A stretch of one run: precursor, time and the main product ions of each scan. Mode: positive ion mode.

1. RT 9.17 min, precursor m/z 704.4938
top, >60%	365.134
high, 25-60%	540.458	542.439
mid, 5-25%	138.089	156.099	337.100	366.138	522.451	524.431	541.469	543.445	701.483	701.520	702.523

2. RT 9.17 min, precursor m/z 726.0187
top, >60%	117.087	175.131	233.171	291.216	337.103
high, 25-60%	157.118	365.149	367.264	447.297	503.314	543.440	677.444	679.462	679.491

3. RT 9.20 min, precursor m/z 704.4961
top, >60%	365.134
high, 25-60%	540.458
mid, 5-25%	337.102	338.102	366.140	377.321	541.468	542.443	543.449	701.517	702.514
low, <5%	175.128	195.118	351.222

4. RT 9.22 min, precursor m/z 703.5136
top, >60%	365.133	540.463
high, 25-60%	337.103	377.324	541.459	542.439	701.508
mid, 5-25%	133.085	163.070	177.113	195.126	261.108	701.460	703.512

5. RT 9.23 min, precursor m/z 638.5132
top, >60%	325.194	337.104	635.479
high, 25-60%	339.251	635.433	636.428	636.486	636.675
mid, 5-25%	183.134	199.130	233.069	269.101	309.271	337.232

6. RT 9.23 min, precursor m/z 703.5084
top, >60%	365.134
high, 25-60%	133.082	337.105	377.326	540.459	701.513
mid, 5-25%	117.087	163.072	177.111	233.171	341.341	522.452	541.466	703.518

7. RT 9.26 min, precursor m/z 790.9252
top, >60%	337.102
high, 25-60%	133.083	251.130	365.134
mid, 5-25%	89.053	145.070	177.107	233.120	283.169	366.138	475.334	477.346	479.365	788.501

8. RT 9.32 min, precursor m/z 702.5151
top, >60%	540.458	702.519
high, 25-60%	337.102	365.135
mid, 5-25%	117.087	175.131	377.323	483.355	505.327	523.450	541.460	541.492	585.410	700.513

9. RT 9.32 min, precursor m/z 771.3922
top, >60%	459.321
high, 25-60%	337.101
mid, 5-25%	460.324
low, <5%	338.108	365.135	437.343	438.348	457.306	458.308	461.325	477.340	768.520	769.562

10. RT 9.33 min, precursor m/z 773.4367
top, >60%	459.322
high, 25-60%	337.102	460.323
mid, 5-25%	338.105
low, <5%	457.306	461.331	477.331

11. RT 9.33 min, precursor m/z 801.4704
top, >60%	459.322
high, 25-60%	365.133	460.326
mid, 5-25%	337.102	366.137	461.329	799.580
low, <5%	275.202	309.199	338.113	437.345	438.343	458.307	487.338

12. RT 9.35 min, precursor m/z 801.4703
top, >60%	459.322
high, 25-60%	365.134	460.325
mid, 5-25%	366.140	461.331	799.595
low, <5%	184.068	337.105	367.140	438.344	477.333

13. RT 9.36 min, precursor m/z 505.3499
top, >60%	505.347
high, 25-60%	199.132
mid, 5-25%	95.081	125.091	130.026	137.128	140.114	175.152	179.034	229.138	320.225	461.323	479.363	485.361

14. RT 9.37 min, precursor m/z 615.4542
top, >60%	613.462
high, 25-60%	177.108
mid, 5-25%	90.051	133.083	221.123	233.221	251.233	337.108	341.350	421.244	425.342	426.341	549.338	597.439

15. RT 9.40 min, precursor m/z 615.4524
top, >60%	613.461
high, 25-60%	337.100	615.445
mid, 5-25%	177.113	211.126	225.144	266.260	279.224	297.204	315.159	421.344	423.357	425.347	613.395

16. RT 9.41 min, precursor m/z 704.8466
top, >60%	365.134
mid, 5-25%	133.080	163.074	175.129	233.170	311.293	337.106	366.138	701.500	702.508
low, <5%	117.086	186.118	251.130	377.320

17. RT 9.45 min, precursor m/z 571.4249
top, >60%	569.443
high, 25-60%	177.110	221.133	337.099	501.330
mid, 5-25%	133.080	163.069	283.170	337.257	395.363	422.335	503.306	538.450	568.446

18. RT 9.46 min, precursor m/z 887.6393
top, >60%	887.645
high, 25-60%	199.164	441.367
mid, 5-25%	133.082	227.197	251.089	337.109	442.373	871.529	883.682	884.707	885.550	885.607	885.652

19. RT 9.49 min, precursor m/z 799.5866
top, >60%	799.592
high, 25-60%	365.131
mid, 5-25%	246.221	262.250	310.233	337.107	401.340	437.324	453.329	459.322	485.341	795.497	797.570	797.641

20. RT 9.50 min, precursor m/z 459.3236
top, >60%	459.321
mid, 5-25%	115.069	123.117	131.084	136.078	137.059	138.134	143.080	172.082	173.133	189.127	243.208	411.364	413.240

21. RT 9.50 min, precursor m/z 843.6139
top, >60%	843.610
high, 25-60%	227.198	401.342	441.371	841.604
mid, 5-25%	177.103	199.166	239.147	337.097	402.348	438.782	442.379	531.375	840.670

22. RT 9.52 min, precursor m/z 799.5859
top, >60%	799.586
high, 25-60%	337.102	365.133
mid, 5-25%	133.081	211.170	227.195	262.254	366.140	401.336	455.349	456.349	458.309	797.525	797.582

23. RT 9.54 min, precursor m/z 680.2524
top, >60%	365.134
high, 25-60%	337.101
mid, 5-25%	338.102	366.138
low, <5%	677.460	678.460

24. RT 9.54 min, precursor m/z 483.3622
top, >60%	483.366
mid, 5-25%	85.100	127.109	155.138	161.132	233.222	265.244	280.229	333.202	337.112	462.337	480.355	481.331	481.389

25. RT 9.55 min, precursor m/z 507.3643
top, >60%	507.366
mid, 5-25%	195.098	196.100	199.131	251.127	481.358	483.385	504.411	505.373	505.418
low, <5%	95.087	195.128	219.136	465.367

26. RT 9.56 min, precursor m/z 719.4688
top, >60%	719.470
high, 25-60%	337.102
mid, 5-25%	211.090	264.996	338.108	423.199	437.211	531.361	716.469	717.472
low, <5%	227.132	323.144	509.402	532.371

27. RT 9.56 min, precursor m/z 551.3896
top, >60%	549.380	551.389
mid, 5-25%	95.092	105.028	180.062	209.077	211.093	234.110	267.152	269.132	303.297	341.304	342.318	375.362

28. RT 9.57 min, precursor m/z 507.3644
top, >60%	507.362
mid, 5-25%	99.046	133.080	143.081	163.075	175.143	195.100	249.139	313.274	319.223	449.328	488.370	505.344	505.432

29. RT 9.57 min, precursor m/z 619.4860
top, >60%	619.486
high, 25-60%	185.149	321.240	439.349	617.432	617.467
mid, 5-25%	135.117	319.219	335.217	361.196	440.354	440.383	449.318	616.456

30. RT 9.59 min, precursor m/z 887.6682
top, >60%	449.324
high, 25-60%	450.326
mid, 5-25%	322.242	415.353	439.354	440.360	451.328	455.340	456.342	463.356	479.352	885.630	885.702
low, <5%	177.106

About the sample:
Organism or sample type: Homo sapiens
Acquired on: maXis
Study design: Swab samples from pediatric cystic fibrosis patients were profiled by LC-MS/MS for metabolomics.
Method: maXis LC-MS/MS
Clinical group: pediatric cystic fibrosis
Title: Pediatric CF samples
Keywords: Cystic fibrosis, pediatric
